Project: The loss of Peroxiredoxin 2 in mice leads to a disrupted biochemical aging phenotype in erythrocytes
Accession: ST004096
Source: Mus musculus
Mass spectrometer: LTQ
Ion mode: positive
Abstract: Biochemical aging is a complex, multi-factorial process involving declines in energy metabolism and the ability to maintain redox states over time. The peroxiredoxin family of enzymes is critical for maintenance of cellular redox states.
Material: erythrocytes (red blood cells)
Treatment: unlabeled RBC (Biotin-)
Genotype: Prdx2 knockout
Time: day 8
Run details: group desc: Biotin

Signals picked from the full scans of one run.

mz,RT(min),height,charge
596.4,5.31,2.2e4,-
902.8,5.31,2.1e4,-
604.2,5.31,2.1e4,-
809.5,5.31,1.8e4,-
704.9,5.31,1.8e4,-
494.3,5.31,1.5e4,-
839.3,5.31,1.4e4,-
252.2,5.31,1.3e4,-
118.3,5.31,1.2e4,-
750.3,5.31,6.0e4,-
258.2,5.31,5.9e4,-
458.2,5.31,5.3e4,-
728.9,5.31,5.2e4,-
729.8,5.31,4.7e4,-
256.3,5.31,4.4e4,-
337.2,5.31,4.1e4,-
802.6,5.31,4.1e4,1
203.1,5.31,3.7e4,-
195.2,5.31,3.4e4,-
415.4,5.31,3.4e4,-
741.1,5.31,3.3e4,-
253.2,5.31,2.6e4,-
767.1,5.31,2.3e4,-
696.5,5.31,2.3e4,-
701.3,5.31,2.3e4,-
823.7,5.31,1.7e4,-
733.2,5.31,1.7e4,-
703.8,5.31,1.5e4,-
667.3,5.31,1.1e4,-
610.5,5.32,5.4e4,-
630.5,5.32,4.3e4,-
611.6,5.32,3.8e4,-
351.3,5.32,3.1e4,-
652.3,5.32,3.0e4,-
690.5,5.32,2.4e4,-
164.2,5.32,2.3e4,-
640.4,5.32,2.3e4,-
534.4,5.32,2.0e4,-
193.1,5.32,2.0e4,-
651.3,5.32,1.9e4,-
881.4,5.32,1.7e4,-
527.2,5.32,1.7e4,-
465.8,5.32,1.6e4,-
682.2,5.32,1.5e4,-
586.5,5.32,1.4e4,-
779.5,5.33,4.4e4,-
727.4,5.33,4.0e4,-
774.0,5.33,3.0e4,-
223.2,5.33,2.7e4,-
886.7,5.33,2.7e4,-
371.3,5.33,2.5e4,-
903.8,5.33,2.2e4,-
679.1,5.33,1.6e4,-
600.2,5.33,1.5e4,-
669.4,5.33,1.1e4,-
849.5,5.33,1.0e4,-
633.5,5.33,9.3e3,-
515.1,5.33,8.7e3,-
522.5,5.33,4.9e4,1
286.2,5.33,4.0e4,-
663.5,5.33,2.0e4,-
741.8,5.33,1.7e4,-
588.0,5.33,1.6e4,-
123.1,5.33,1.6e4,-
649.5,5.33,1.6e4,-
605.4,5.33,1.4e4,-
577.5,5.33,1.3e4,-
538.3,5.33,1.2e4,-
799.7,5.33,1.2e4,-
452.0,5.33,1.2e4,-
292.2,5.34,5.2e4,-
533.4,5.34,3.7e4,-
387.3,5.34,3.6e4,-
510.2,5.34,3.5e4,-
393.2,5.34,2.9e4,-
734.4,5.34,2.8e4,1
764.9,5.34,2.2e4,-
825.5,5.34,2.1e4,-
492.1,5.34,2.0e4,-
544.2,5.34,1.9e4,-
851.7,5.34,1.8e4,-
697.5,5.34,1.7e4,-
158.2,5.34,1.6e4,-
678.0,5.34,1.5e4,-
628.2,5.34,1.4e4,-
555.4,5.34,1.2e4,-
702.3,5.35,4.9e4,-
506.1,5.35,3.2e4,1
759.6,5.35,2.6e4,-
842.2,5.35,1.7e4,-
887.2,5.35,1.6e4,-
505.5,5.35,1.5e4,-
608.2,5.35,1.3e4,-
644.4,5.35,2.6e4,-
904.6,5.35,2.0e4,-
645.5,5.35,1.9e4,-
509.4,5.35,1.7e4,-
638.7,5.36,4.7e4,-
831.7,5.36,3.5e4,-
403.3,5.36,3.2e4,-
